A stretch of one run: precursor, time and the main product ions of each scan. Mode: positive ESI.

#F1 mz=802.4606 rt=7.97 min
125.0000 39
184.0731 999
185.0759 121
784.6763 38
800.1304 27

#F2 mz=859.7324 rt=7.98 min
184.0733 333
640.5994 253
764.5894 245
801.6835 804
823.6625 121
841.7067 17
859.7209 999

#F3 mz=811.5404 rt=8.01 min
184.0732 678
185.0773 94
217.0179 473
262.2523 150
263.2590 77
613.6096 84
617.5101 999
617.5661 88
628.6038 60
631.6241 375
752.5630 55
752.5880 153
793.6735 764
811.5407 511

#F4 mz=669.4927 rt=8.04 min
163.1120 48
391.1978 25
427.3889 46
643.5148 327
643.5839 80
669.4993 999

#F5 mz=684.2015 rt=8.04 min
147.0645 20
207.0324 26
221.0844 62
266.9989 26
281.0488 37
295.1038 11
324.9867 12
341.0170 216
355.0688 124
400.9828 20
429.0870 331
475.0020 18
489.0450 14
684.2009 999

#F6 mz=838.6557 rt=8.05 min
184.0718 187
217.0165 244
218.0215 63
643.5250 121
644.5281 863
654.6096 63
655.6150 459
778.6101 79
779.6100 999

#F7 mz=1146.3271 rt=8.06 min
221.0902 16
266.9979 17
281.0505 26
341.0165 18
355.0674 127
371.0997 92
429.0874 107
445.1202 79
503.1071 61
519.1677 11
835.6660 14
1111.2604 14
1111.3055 76
1146.3229 999

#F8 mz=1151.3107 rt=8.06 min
147.0621 6
355.0744 44
356.0692 44
357.0627 18
357.0960 26
359.0326 18
371.0986 45
372.1074 36
433.0802 19
827.6541 13
840.6788 90
841.1678 108
1116.2928 62
1151.3215 999

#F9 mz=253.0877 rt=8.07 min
59.0640 423
88.9387 28
114.9548 31
116.9688 810
134.9786 55
152.9883 37
195.0358 999
253.0893 86

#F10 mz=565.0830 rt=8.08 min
116.9679 37
195.0361 242
268.9497 39
310.9944 69
329.0078 113
353.0450 46
371.0530 999
565.0845 97

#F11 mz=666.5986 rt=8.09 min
59.0647 25
262.2478 161
300.2847 115
327.2326 60
340.2920 835
369.3500 191
603.6194 163
631.5478 999
664.5479 342

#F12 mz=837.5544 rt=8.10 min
217.0171 39
643.5253 136
643.5804 29
654.6142 534
778.6067 999
835.0210 25
837.5637 66

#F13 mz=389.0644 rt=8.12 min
116.9687 338
134.9785 49
152.9891 23
195.0363 999
329.0071 20
371.0549 155
389.0648 52

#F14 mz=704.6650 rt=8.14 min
59.0639 189
184.0729 204
185.0761 53
628.6155 102
702.4530 13
704.6648 999

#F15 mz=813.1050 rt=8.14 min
184.0724 999
185.0771 160
617.9950 292
618.9868 97
619.0237 486

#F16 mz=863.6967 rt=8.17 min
680.6304 102
803.4860 6
804.6232 183
837.6576 8
863.6920 999

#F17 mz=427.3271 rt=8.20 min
109.1052 44
162.9471 232
185.1113 77
222.0186 217
232.9815 43
264.2927 46
295.2010 73
376.3895 55
388.7942 140
418.3246 484
427.3289 999

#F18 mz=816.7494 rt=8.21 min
125.0003 43
184.0741 999
185.0766 281
798.6931 105
814.1119 96

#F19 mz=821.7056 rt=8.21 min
125.0012 15
184.0746 154
185.0767 59
608.6183 26
632.6375 6
638.6407 93
762.6335 210
798.6849 15
816.6842 23
816.7188 24
821.7087 999

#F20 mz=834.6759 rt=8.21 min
184.0728 25
361.2722 9
386.3072 7
418.3360 6
474.3704 15
518.8600 19
614.6253 43
632.6375 38
638.6539 7
693.6149 27
794.5811 19
805.1370 52
832.0200 5
834.6744 999

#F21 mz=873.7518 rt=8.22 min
184.0738 204
814.5792 41
815.6992 999
873.7458 139

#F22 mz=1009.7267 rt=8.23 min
184.0734 171
815.6984 999
878.6980 63
1009.7318 257

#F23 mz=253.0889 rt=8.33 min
59.0640 392
88.9369 24
114.9541 36
116.9685 720
134.9788 52
152.9885 22
195.0362 999
253.0898 80

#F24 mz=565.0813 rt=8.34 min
116.9684 34
195.0364 262
268.9495 34
310.9965 65
329.0079 152
353.0461 30
371.0542 999
565.0824 91

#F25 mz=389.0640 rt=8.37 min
116.9687 358
134.9788 46
152.9890 25
195.0362 999
329.0054 20
371.0542 183
389.0648 61

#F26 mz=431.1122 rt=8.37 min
116.9686 180
134.9798 42
195.0360 696
217.0218 22
237.0833 999
431.1113 64

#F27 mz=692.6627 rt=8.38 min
59.0644 113
59.0750 31
692.6613 999

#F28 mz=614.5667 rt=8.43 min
264.2668 44
265.2696 30
266.9940 21
281.0165 57
309.0860 28
313.2752 93
327.2945 39
341.3010 116
563.3426 47
579.3799 44
579.5337 999
597.4099 44
597.5451 40

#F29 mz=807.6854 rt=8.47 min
59.0631 78
184.0728 538
185.0754 61
508.4110 49
534.4192 51
578.5192 33
624.5871 59
748.5103 52
748.5691 147
748.6183 45
754.5800 30
772.6626 30
790.7314 51
807.6765 999

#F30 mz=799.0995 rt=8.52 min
217.0182 524
393.0326 23
411.0455 999
587.0507 201
604.0255 33
605.0759 285
781.0788 97
799.1061 156

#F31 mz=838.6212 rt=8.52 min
184.0746 53
217.0172 115
521.2639 49
644.5966 999
655.6209 255
761.5047 180
773.5473 130
779.6086 447
836.0187 26
838.6296 927

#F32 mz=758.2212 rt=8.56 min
147.0651 23
207.0320 15
221.0840 34
281.0506 165
295.1019 9
299.0591 10
324.9859 7
326.9635 12
341.0180 71
355.0706 54
415.0345 49
429.0887 94
503.1079 132
758.2206 999

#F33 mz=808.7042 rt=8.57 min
184.0722 101
252.2693 14
264.2682 118
278.2839 11
603.5283 10
616.6417 13
625.5139 29
628.6347 53
630.6407 20
646.6471 26
721.4692 13
749.5191 51
806.1541 10
808.7000 999

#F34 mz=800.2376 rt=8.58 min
59.0637 24
217.0178 646
218.0209 240
393.0446 29
411.0476 990
412.0486 999
587.0486 39
587.0684 84
588.0572 406
605.0668 203
605.1099 36
606.0739 377
782.0743 356
800.2480 167

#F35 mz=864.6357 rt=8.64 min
184.0716 44
217.0128 70
670.6077 999
670.6849 34
672.6188 34
690.6273 34
804.5444 55
806.5602 74
864.6445 816

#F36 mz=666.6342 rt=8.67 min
252.2688 116
264.2693 303
264.2898 31
282.2753 37
339.2903 73
367.3142 33
618.6246 152
630.6117 293
631.5378 26
631.5691 68
648.6287 999
648.6736 107
658.6080 250
666.6389 276

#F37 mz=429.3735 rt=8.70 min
116.9679 67
116.9776 45
135.1166 48
157.0000 139
163.1130 53
165.0910 279
187.1153 114
191.1016 57
195.0338 227
235.0678 326
275.1957 69
341.0170 51
371.0583 480
429.3740 999

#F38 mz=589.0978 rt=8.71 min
195.0340 105
201.0434 458
395.0739 999
589.0906 91

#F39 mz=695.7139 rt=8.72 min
59.0643 194
580.5396 999
618.6204 37
619.6133 68
660.5929 25

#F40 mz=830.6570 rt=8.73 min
116.9687 36
184.0736 655
195.0363 999
647.4910 46
647.5161 23
723.3394 63
771.4993 120
828.0267 37
828.1068 21

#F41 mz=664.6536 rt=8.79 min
262.2543 29
263.2602 61
282.3098 51
298.3086 140
377.2555 38
496.2646 101
552.3297 92
608.3856 78
616.6249 39
628.6370 89
629.5237 183
646.6481 867
647.5558 40
664.6601 999

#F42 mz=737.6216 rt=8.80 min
59.0642 74
179.0012 41
432.2953 32
579.5282 98
579.5582 10
684.5644 13
684.6308 27
702.5703 130
702.6008 108
720.5869 62
737.6160 999

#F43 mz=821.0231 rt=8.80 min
238.9975 45
348.8729 33
393.0363 92
433.0213 140
450.9724 112
540.8904 40
584.9486 40
609.0427 131
626.9949 999
627.0585 69
785.6790 51
803.0683 238
803.6882 49
821.0253 309

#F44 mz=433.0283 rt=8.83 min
116.9679 39
195.0329 109
197.0404 48
217.0172 101
237.0942 47
238.2467 47
239.0001 999
239.0748 38
257.0149 29
433.0274 387

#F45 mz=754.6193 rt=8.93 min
432.3521 33
613.5493 24
672.6245 999
712.4120 36
713.3801 88
754.6246 460

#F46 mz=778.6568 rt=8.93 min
193.0149 60
221.0488 221
237.0417 31
431.2836 37
461.2978 72
473.3296 343
575.5020 52
672.6326 32
710.3841 118
725.6168 76
731.5767 32
743.6230 999
761.6434 82
778.6566 694

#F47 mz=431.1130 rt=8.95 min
116.9685 205
134.9800 32
195.0358 657
237.0830 999
431.1114 68

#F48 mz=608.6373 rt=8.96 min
95.0894 30
133.0860 27
175.1422 21
177.1078 10
240.1654 18
268.3004 189
268.3230 34
286.3120 98
340.3606 88
590.6203 306
608.6359 999

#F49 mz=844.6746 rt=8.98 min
116.9684 116
184.0745 477
195.0351 999
355.0697 119
514.3591 151
549.4852 65
573.4840 70
659.6044 137
703.6486 125
784.5374 65
784.6024 273
786.6007 457
826.6078 89
827.7028 151

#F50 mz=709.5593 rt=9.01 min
323.1944 30
341.2040 81
369.3420 42
409.3326 11
686.6404 392
686.6630 65
693.3445 43
709.5572 999

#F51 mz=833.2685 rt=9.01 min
147.0660 93
149.0415 82
207.0360 94
221.0809 230
222.0805 114
281.0494 328
281.0680 96
282.0513 201
342.0253 133
355.0704 999
356.0695 843
415.0402 107
429.0852 119
504.1024 255

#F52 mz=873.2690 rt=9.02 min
58.8892 46
59.0609 35
184.0680 82
873.2655 999

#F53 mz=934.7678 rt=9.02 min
184.0724 100
740.5568 8
880.7376 9
893.4162 13
931.8303 7
934.7593 999

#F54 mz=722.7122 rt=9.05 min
59.0641 149
369.3522 23
423.3457 7
451.2209 5
646.6383 12
646.6629 7
664.6704 12
705.5794 7
720.4094 5
720.4718 6
722.7117 999

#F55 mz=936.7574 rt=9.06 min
184.0719 26
573.4893 9
575.5066 102
599.4977 12
615.4894 11
621.4866 10
623.5016 8
639.5064 15
645.4787 17
795.6411 11
901.7275 112
901.7858 8
919.7314 10
936.7464 999

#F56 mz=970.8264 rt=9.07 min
184.0746 102
185.0774 37
186.0795 44
469.3825 25
493.3787 26
621.2947 145
635.3445 39
761.4943 46
810.6581 33
845.5544 158
875.5907 109
905.6273 140
935.6822 48
970.8232 999

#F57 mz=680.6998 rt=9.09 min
59.0642 47
313.2788 46
369.3499 135
413.2619 49
439.2097 51
495.2631 70
607.3683 36
607.3961 72
634.6487 61
634.6630 80
645.5847 123
662.6735 442
663.4438 325
680.6934 999

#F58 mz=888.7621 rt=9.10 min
571.4745 75
575.5095 81
577.5087 53
577.5300 61
589.4860 56
590.4806 83
591.4862 82
597.4802 71
601.5106 53
603.5192 59
744.6005 36
853.7291 727
871.7418 56
888.7553 999

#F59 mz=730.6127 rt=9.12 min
147.1189 30
161.1332 27
184.0730 37
233.2265 21
243.2083 51
327.2308 37
355.0645 22
367.3368 39
369.3496 999
385.3441 57
665.4113 92
695.4902 23
695.5800 195
730.6034 559

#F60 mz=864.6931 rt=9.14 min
547.4667 114
549.4891 56
573.4891 70
575.5012 126
577.5159 117
601.5151 46
670.6580 238
670.6766 81
743.4510 58
782.5817 112
806.5695 100
806.6061 45
829.7223 79
864.6954 999

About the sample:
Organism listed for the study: Homo sapiens/Rattus norvegicus
Method: QTOF positive mode
Study: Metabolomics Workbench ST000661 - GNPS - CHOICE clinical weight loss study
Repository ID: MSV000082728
